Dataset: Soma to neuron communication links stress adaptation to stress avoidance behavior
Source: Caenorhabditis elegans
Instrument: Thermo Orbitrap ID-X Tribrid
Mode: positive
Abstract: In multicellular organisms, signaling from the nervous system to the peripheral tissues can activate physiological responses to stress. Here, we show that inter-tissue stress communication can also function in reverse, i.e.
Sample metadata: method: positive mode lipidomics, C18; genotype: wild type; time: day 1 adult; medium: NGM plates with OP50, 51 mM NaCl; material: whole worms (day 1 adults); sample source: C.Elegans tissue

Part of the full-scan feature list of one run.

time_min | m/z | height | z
3.46 | 678.4333 | 2.7e5 | -
3.46 | 367.2842 | 2.6e5 | -
3.46 | 848.5076 | 2.4e5 | 1
3.46 | 410.3627 | 2.4e5 | -
3.46 | 739.9713 | 2.3e5 | 2
3.46 | 416.3732 | 2.2e5 | -
3.46 | 380.3369 | 1.6e5 | -
3.46 | 397.3310 | 1.6e5 | -
3.49 | 617.3559 | 1.7e6 | 1
3.49 | 357.2998 | 1.6e6 | 1
3.49 | 462.3787 | 1.4e6 | 1
3.49 | 506.3235 | 1.1e6 | -
3.49 | 710.4387 | 4.1e5 | 1
3.49 | 918.5330 | 3.2e5 | -
3.49 | 746.9793 | 3.1e5 | 2
3.49 | 425.7747 | 2.7e5 | -
3.49 | 265.2524 | 2.7e5 | -
3.49 | 926.5376 | 2.3e5 | -
3.49 | 324.2896 | 2.2e5 | -
3.49 | 289.2736 | 2.2e5 | -
3.49 | 460.3631 | 2.0e5 | -
3.49 | 882.5123 | 1.8e5 | -
3.51 | 548.3706 | 1.3e6 | 1
3.51 | 655.3979 | 5.1e5 | 2
3.51 | 716.4496 | 4.9e5 | 1
3.51 | 647.4113 | 3.2e5 | -
3.51 | 662.9076 | 2.6e5 | -
3.51 | 832.0542 | 2.5e5 | -
3.51 | 816.4808 | 2.4e5 | 1
3.51 | 531.6606 | 2.4e5 | 3
3.51 | 908.5272 | 2.3e5 | -
3.51 | 323.2943 | 2.0e5 | -
3.51 | 532.3376 | 2.0e5 | -
3.51 | 901.5260 | 2.0e5 | -
3.51 | 1323.8045 | 1.6e5 | 1
3.51 | 611.3774 | 1.5e5 | -
3.54 | 672.4233 | 1.6e6 | 1
3.54 | 589.3271 | 9.8e5 | 1
3.54 | 618.3780 | 5.9e5 | 1
3.54 | 439.3893 | 4.1e5 | -
3.54 | 934.5282 | 3.6e5 | 1
3.54 | 924.5216 | 2.9e5 | -
3.54 | 397.3100 | 2.8e5 | -
3.54 | 632.3919 | 2.7e5 | -
3.56 | 796.9872 | 4.9e5 | 2
3.56 | 352.3210 | 4.7e5 | -
3.56 | 786.4705 | 4.5e5 | -
3.56 | 415.3204 | 3.6e5 | -
3.56 | 288.2532 | 3.1e5 | -
3.56 | 275.2580 | 2.6e5 | -
3.56 | 398.3626 | 2.1e5 | -
3.56 | 854.5178 | 2.0e5 | 1
3.56 | 722.4602 | 2.0e5 | -
3.56 | 446.3475 | 2.0e5 | -
3.56 | 881.5592 | 1.7e5 | 2
3.59 | 648.4236 | 1.4e6 | 1
3.59 | 646.4076 | 8.7e5 | -
3.59 | 608.3923 | 6.8e5 | 1
3.59 | 650.4025 | 6.7e5 | 1
3.59 | 884.5279 | 5.1e5 | 1
3.59 | 614.4836 | 3.1e5 | -
3.59 | 658.5097 | 2.6e5 | -
3.59 | 872.5283 | 2.5e5 | 1
3.59 | 746.4599 | 2.1e5 | -
3.59 | 314.2689 | 2.1e5 | -
3.59 | 337.3100 | 2.0e5 | -
3.59 | 451.3024 | 1.9e5 | -
3.59 | 1423.8202 | 1.7e5 | -
3.59 | 824.5071 | 1.7e5 | -
3.59 | 411.3103 | 1.7e5 | -
3.59 | 788.4712 | 1.7e5 | -
3.59 | 335.2944 | 1.6e5 | -
3.59 | 354.3365 | 1.5e5 | -
3.61 | 664.4193 | 8.1e5 | 1
3.61 | 894.5483 | 6.7e5 | 1
3.61 | 570.4574 | 4.2e5 | -
3.61 | 337.2737 | 3.7e5 | -
3.61 | 888.5238 | 3.0e5 | 1
3.61 | 381.3360 | 2.7e5 | -
3.61 | 748.4751 | 2.7e5 | -
3.61 | 528.4621 | 2.5e5 | -
3.61 | 878.5520 | 2.5e5 | -
3.61 | 407.3518 | 2.2e5 | -
3.61 | 846.5121 | 1.9e5 | -
3.61 | 844.4956 | 1.5e5 | -
3.64 | 447.3103 | 1.2e6 | 1
3.64 | 712.4141 | 5.7e5 | 2
3.64 | 604.3607 | 3.7e5 | 1
3.64 | 900.5226 | 3.6e5 | -
3.64 | 346.2951 | 2.8e5 | -
3.64 | 810.4918 | 2.5e5 | -
3.64 | 792.4813 | 1.9e5 | -
3.64 | 405.5241 | 1.6e5 | -
3.64 | 852.5016 | 1.5e5 | -
3.66 | 483.6464 | 1.5e6 | 3
3.66 | 540.0286 | 1.5e6 | 3
3.66 | 844.5403 | 9.8e5 | 2
3.66 | 563.3637 | 9.0e5 | -
3.66 | 724.4547 | 5.5e5 | -
3.66 | 660.4231 | 5.1e5 | -
3.66 | 929.1151 | 5.0e5 | 2
3.66 | 564.0325 | 5.0e5 | -
3.66 | 619.7461 | 4.4e5 | 3
3.66 | 828.5021 | 2.7e5 | 1
3.66 | 405.2737 | 2.4e5 | -
3.66 | 256.2634 | 2.3e5 | -
3.66 | 465.3119 | 1.9e5 | -
3.66 | 456.4046 | 1.8e5 | -
3.66 | 465.5629 | 1.5e5 | -
3.66 | 555.0384 | 1.5e5 | -
3.66 | 600.4679 | 1.5e5 | -
3.69 | 874.5223 | 1.0e6 | 1
3.69 | 690.4335 | 6.8e5 | 1
3.69 | 872.5054 | 3.7e5 | 1
3.69 | 420.3318 | 3.1e5 | -
3.69 | 910.5426 | 2.1e5 | 1
3.69 | 636.4240 | 2.0e5 | -
3.71 | 662.4388 | 1.7e6 | 1
3.71 | 868.5328 | 1.0e6 | 1
3.71 | 902.5383 | 9.3e5 | 1
3.71 | 850.5223 | 7.4e5 | 1
3.71 | 886.5435 | 6.9e5 | 1
3.71 | 866.5173 | 6.2e5 | 1
3.71 | 812.5072 | 4.2e5 | 1
3.71 | 832.5337 | 3.3e5 | 1
3.71 | 772.4750 | 2.9e5 | 1
3.71 | 842.5171 | 2.6e5 | 1
3.71 | 708.4206 | 2.6e5 | -
3.71 | 426.3941 | 2.6e5 | -
3.71 | 728.4493 | 2.0e5 | -
3.71 | 932.5485 | 1.9e5 | -
3.71 | 566.3446 | 1.8e5 | -
3.71 | 800.5069 | 1.8e5 | -
3.71 | 860.4901 | 1.8e5 | -
3.71 | 744.4801 | 1.7e5 | -
3.71 | 922.5057 | 1.6e5 | -
3.74 | 481.3133 | 1.9e6 | -
3.74 | 738.4255 | 1.6e6 | 1
3.74 | 381.2997 | 1.6e6 | 1
3.74 | 659.2870 | 1.5e6 | 1
3.74 | 459.3314 | 1.5e6 | -
3.74 | 890.5163 | 1.3e6 | 1
3.74 | 695.3580 | 1.3e6 | 1
3.74 | 251.2368 | 9.0e5 | 1
3.74 | 351.2892 | 7.8e5 | 1
3.74 | 517.3843 | 7.2e5 | -
3.74 | 315.2317 | 5.2e5 | -
3.74 | 710.3944 | 5.2e5 | -
3.74 | 399.3100 | 4.9e5 | -
3.74 | 396.3471 | 3.4e5 | -
3.74 | 502.3734 | 3.1e5 | -
3.74 | 716.3557 | 2.9e5 | -
3.74 | 856.5105 | 2.8e5 | 1
3.74 | 312.2895 | 2.4e5 | -
3.74 | 438.3937 | 2.2e5 | -
3.74 | 756.4808 | 2.0e5 | -
3.74 | 428.3367 | 2.0e5 | -
3.74 | 368.3158 | 1.8e5 | -
3.74 | 762.4541 | 1.8e5 | -
3.74 | 784.4753 | 1.6e5 | -
3.74 | 512.4303 | 1.5e5 | -
3.77 | 736.4756 | 3.9e5 | -
3.77 | 622.4086 | 3.8e5 | -
3.77 | 353.3049 | 2.6e5 | -
3.77 | 750.4703 | 2.4e5 | -
3.77 | 484.6497 | 2.1e5 | -
3.77 | 468.4409 | 1.6e5 | -
3.79 | 1448.9246 | 1.8e6 | 1
3.79 | 321.2422 | 1.5e6 | 1
3.79 | 492.3681 | 1.3e6 | 1
3.79 | 283.2630 | 1.0e6 | -
3.79 | 315.2528 | 9.7e5 | -
3.79 | 558.3527 | 9.5e5 | -
3.79 | 320.2582 | 7.5e5 | -
3.79 | 469.2922 | 6.5e5 | 1
3.79 | 698.4386 | 6.2e5 | 1
3.79 | 362.9866 | 5.8e5 | -
3.79 | 464.3366 | 4.6e5 | -
3.79 | 800.4854 | 3.9e5 | 1
3.79 | 638.4021 | 3.9e5 | -
3.79 | 722.4596 | 3.4e5 | -
3.79 | 363.2375 | 3.3e5 | -
3.79 | 505.3637 | 3.2e5 | -
3.79 | 802.5015 | 2.0e5 | -
3.79 | 918.5681 | 1.5e5 | -
3.82 | 818.4966 | 7.1e5 | 1
3.82 | 876.5390 | 5.6e5 | 1
3.82 | 427.2638 | 5.2e5 | 3
3.82 | 916.5543 | 3.9e5 | 1
3.82 | 338.3416 | 2.9e5 | -
3.82 | 719.4963 | 2.9e5 | -
3.82 | 896.5624 | 2.4e5 | -
3.82 | 881.5590 | 2.3e5 | -
3.82 | 683.1044 | 2.3e5 | -
3.82 | 357.2469 | 2.2e5 | -
3.82 | 948.5441 | 1.9e5 | -
3.82 | 592.3597 | 1.9e5 | -
3.82 | 682.4353 | 1.5e5 | -
3.84 | 428.3731 | 1.8e6 | 1
3.84 | 415.3204 | 5.6e5 | -
3.84 | 688.4546 | 4.8e5 | 1
3.84 | 644.3917 | 4.6e5 | 1
3.84 | 593.0491 | 2.3e5 | -
3.84 | 330.3365 | 2.2e5 | -
3.84 | 890.5386 | 2.2e5 | -
3.84 | 656.3903 | 1.7e5 | -
3.84 | 898.5435 | 1.5e5 | -
3.84 | 672.5252 | 1.5e5 | -
3.87 | 712.4544 | 9.7e5 | 1
3.87 | 892.5322 | 7.7e5 | 1
3.87 | 407.2552 | 5.2e5 | -
3.87 | 704.4493 | 4.9e5 | 1
3.87 | 838.5225 | 4.5e5 | 1
3.87 | 354.3365 | 3.2e5 | -
3.87 | 470.3239 | 2.6e5 | -
3.87 | 816.5006 | 2.6e5 | 1
3.87 | 730.4651 | 2.5e5 | -
3.87 | 299.2579 | 2.4e5 | -
3.87 | 519.8269 | 2.4e5 | -
3.87 | 900.5590 | 2.0e5 | -
3.87 | 1023.1493 | 2.0e5 | 1
3.87 | 690.4705 | 1.8e5 | -
3.87 | 370.2540 | 1.8e5 | -
3.87 | 862.5439 | 1.5e5 | -
3.89 | 796.9871 | 5.4e5 | 2
3.89 | 674.4389 | 5.0e5 | 1
3.89 | 353.3413 | 4.6e5 | -
3.89 | 444.4045 | 4.5e5 | -
3.89 | 454.3889 | 4.2e5 | -
3.89 | 826.5229 | 3.4e5 | 1
3.89 | 626.0533 | 2.9e5 | 3
3.89 | 628.4992 | 2.3e5 | -
3.89 | 650.4387 | 1.9e5 | -
3.89 | 661.4268 | 1.8e5 | -
3.89 | 788.5069 | 1.5e5 | -
3.92 | 1069.6815 | 6.0e5 | -
3.92 | 535.3440 | 5.0e5 | 1
3.92 | 938.5765 | 4.3e5 | 2
3.92 | 794.4965 | 3.6e5 | -
3.92 | 888.5639 | 3.6e5 | 2
3.92 | 858.5485 | 3.0e5 | -
3.92 | 592.7144 | 2.2e5 | -
3.94 | 854.0027 | 5.2e5 | 2
3.94 | 803.9950 | 4.1e5 | 2
3.94 | 828.5383 | 4.0e5 | 1
3.94 | 584.4732 | 3.5e5 | 1
3.94 | 714.8074 | 2.3e5 | -
3.94 | 536.1068 | 2.0e5 | -
3.94 | 569.6710 | 1.8e5 | 3
3.97 | 986.1314 | 6.7e5 | 2
3.97 | 714.4716 | 5.8e5 | 1
3.97 | 657.7567 | 4.7e5 | 3
3.97 | 832.5119 | 4.4e5 | 1
3.97 | 1071.2068 | 3.1e5 | -
3.97 | 714.1387 | 2.7e5 | -
3.97 | 882.5477 | 1.7e5 | -
3.97 | 535.8565 | 1.5e5 | -
3.99 | 676.4179 | 6.3e5 | 1
3.99 | 678.4344 | 3.2e5 | -
3.99 | 764.4860 | 3.2e5 | -
3.99 | 592.3968 | 2.9e5 | -
3.99 | 512.4671 | 2.8e5 | -
3.99 | 762.4913 | 1.9e5 | -
3.99 | 782.4964 | 1.7e5 | -
3.99 | 554.1757 | 1.5e5 | -
3.99 | 776.5067 | 1.5e5 | -
4.02 | 508.3393 | 6.7e5 | -
4.02 | 856.5331 | 6.6e5 | 1
4.02 | 540.4468 | 3.9e5 | -
4.02 | 622.4080 | 3.6e5 | 1
4.02 | 632.3916 | 3.3e5 | 1
4.02 | 878.5534 | 3.1e5 | -
4.02 | 387.3103 | 2.0e5 | -
4.02 | 423.3830 | 1.7e5 | -
4.05 | 550.3865 | 1.5e6 | 1
4.05 | 452.3135 | 6.2e5 | -
4.05 | 859.5529 | 1.7e5 | -
4.07 | 726.4702 | 1.7e6 | 1
4.07 | 814.5227 | 5.0e5 | 1
4.10 | 578.0393 | 1.6e6 | 3
4.10 | 852.5380 | 1.5e6 | 1
4.10 | 448.3631 | 1.4e6 | 1
4.10 | 453.3184 | 1.3e6 | 1
4.10 | 951.1287 | 1.3e6 | 2
4.10 | 559.3951 | 1.3e6 | 1
4.10 | 413.3260 | 1.0e6 | 1
4.10 | 588.4469 | 8.7e5 | 1
4.10 | 501.3421 | 8.4e5 | -
4.10 | 331.2056 | 7.3e5 | -
4.10 | 1069.6815 | 6.8e5 | 1
4.10 | 431.3365 | 6.7e5 | -
4.10 | 441.3209 | 6.0e5 | -
4.10 | 454.3299 | 5.8e5 | -
4.10 | 535.3442 | 5.3e5 | -
4.10 | 476.3193 | 5.0e5 | -
4.10 | 476.3944 | 4.7e5 | -
4.10 | 384.3471 | 4.5e5 | -
4.10 | 476.0680 | 4.3e5 | 2
4.10 | 496.4206 | 3.6e5 | -
4.10 | 820.5121 | 3.6e5 | 1
4.10 | 544.3842 | 3.4e5 | -
4.10 | 440.4097 | 2.5e5 | -
4.10 | 381.2995 | 2.4e5 | -
4.10 | 560.4152 | 1.9e5 | -
4.10 | 879.5579 | 1.6e5 | -
4.12 | 700.4545 | 1.4e6 | 1
4.12 | 634.4218 | 1.0e6 | 3
4.12 | 872.5627 | 5.9e5 | 1
4.12 | 830.5177 | 5.6e5 | 1
4.12 | 504.3060 | 3.6e5 | -
4.12 | 434.0321 | 3.3e5 | -
4.12 | 433.7813 | 3.3e5 | 2
4.12 | 442.3889 | 2.8e5 | -
4.12 | 808.5120 | 1.8e5 | 1
4.12 | 580.3599 | 1.7e5 | -
4.12 | 770.4961 | 1.5e5 | -
4.15 | 728.4862 | 7.1e5 | 1
4.15 | 676.4544 | 5.7e5 | 1
4.15 | 1133.7206 | 5.5e5 | 1
4.15 | 567.3639 | 4.4e5 | 2
4.15 | 452.3944 | 3.6e5 | -
4.15 | 658.4079 | 1.5e5 | -
4.17 | 900.5341 | 1.1e6 | 1
4.17 | 508.3393 | 5.2e5 | -
4.17 | 450.7709 | 4.7e5 | 2
4.17 | 880.5087 | 3.8e5 | 1
4.17 | 862.5044 | 2.3e5 | 1
4.17 | 816.5384 | 2.2e5 | 1
4.20 | 509.3441 | 3.7e5 | -
4.20 | 1080.1658 | 2.5e5 | 1
4.20 | 738.4702 | 2.4e5 | -
4.20 | 860.5641 | 2.1e5 | 1
4.22 | 846.5489 | 4.3e5 | 1
4.22 | 635.4250 | 2.7e5 | -
4.22 | 478.3289 | 2.2e5 | -
4.22 | 504.3893 | 2.2e5 | -
4.22 | 721.1148 | 2.1e5 | -
4.22 | 408.3682 | 1.9e5 | -
4.25 | 347.2262 | 2.6e5 | -
4.25 | 778.5019 | 2.0e5 | 1
4.25 | 395.3516 | 1.8e5 | -
4.25 | 878.0479 | 1.6e5 | -
4.25 | 753.4888 | 1.5e5 | -
4.27 | 521.6571 | 1.0e6 | 3
4.27 | 758.4967 | 2.3e5 | -
4.27 | 702.4703 | 1.7e5 | -
4.27 | 800.4858 | 1.5e5 | -
4.30 | 480.3447 | 1.5e6 | 1
4.30 | 796.5120 | 6.4e5 | 1
4.30 | 538.3866 | 4.1e5 | -
4.30 | 890.5160 | 3.3e5 | -
4.30 | 1080.6678 | 3.3e5 | -
4.30 | 938.5766 | 2.6e5 | 2
4.30 | 1031.1607 | 1.9e5 | -
4.30 | 720.4458 | 1.8e5 | 3
4.32 | 834.5277 | 1.1e6 | 1
4.32 | 752.4848 | 5.6e5 | -
4.32 | 816.5177 | 5.4e5 | 1
4.32 | 830.5542 | 4.0e5 | 1
4.32 | 1128.2223 | 3.3e5 | 2
4.32 | 752.1493 | 2.5e5 | -
4.32 | 995.5925 | 2.2e5 | 2
4.32 | 842.5540 | 2.0e5 | 1
4.32 | 606.9015 | 2.0e5 | -
4.32 | 752.8180 | 1.9e5 | -
4.32 | 564.6147 | 1.8e5 | -
4.32 | 808.8660 | 1.8e5 | 3
4.32 | 664.0642 | 1.5e5 | 3
4.32 | 564.3637 | 1.5e5 | -
4.35 | 398.3991 | 3.1e5 | -
4.35 | 608.3920 | 2.4e5 | -
4.35 | 688.4548 | 2.2e5 | 1
4.35 | 792.5383 | 2.1e5 | 1
4.37 | 840.5382 | 4.8e5 | 1
4.37 | 654.3318 | 2.2e5 | -
4.37 | 1030.1575 | 1.8e5 | 2
4.40 | 399.3103 | 8.4e5 | -
4.40 | 444.3682 | 5.3e5 | -
4.40 | 510.3916 | 4.7e5 | -
4.40 | 431.3840 | 2.4e5 | -
4.40 | 776.5434 | 1.9e5 | -
4.40 | 421.2921 | 1.8e5 | -
4.40 | 287.1853 | 1.7e5 | -
4.40 | 804.5173 | 1.5e5 | -
4.43 | 874.5799 | 3.0e5 | 1
4.43 | 945.5841 | 2.5e5 | 2
4.43 | 630.7253 | 1.6e5 | 3
4.48 | 766.5012 | 7.7e5 | 1
4.48 | 488.3110 | 5.5e5 | -
4.48 | 822.5282 | 3.9e5 | -
4.50 | 860.5430 | 1.8e6 | 1
4.50 | 646.4069 | 4.2e5 | -
4.50 | 882.5244 | 1.8e5 | 1
4.53 | 784.5120 | 4.2e5 | 1
4.53 | 856.5677 | 3.1e5 | 1
4.53 | 492.3443 | 2.2e5 | -
4.55 | 740.4856 | 6.0e5 | 1
4.55 | 340.3572 | 3.5e5 | -
4.58 | 496.3395 | 1.0e6 | 1
4.58 | 490.3266 | 4.8e5 | -
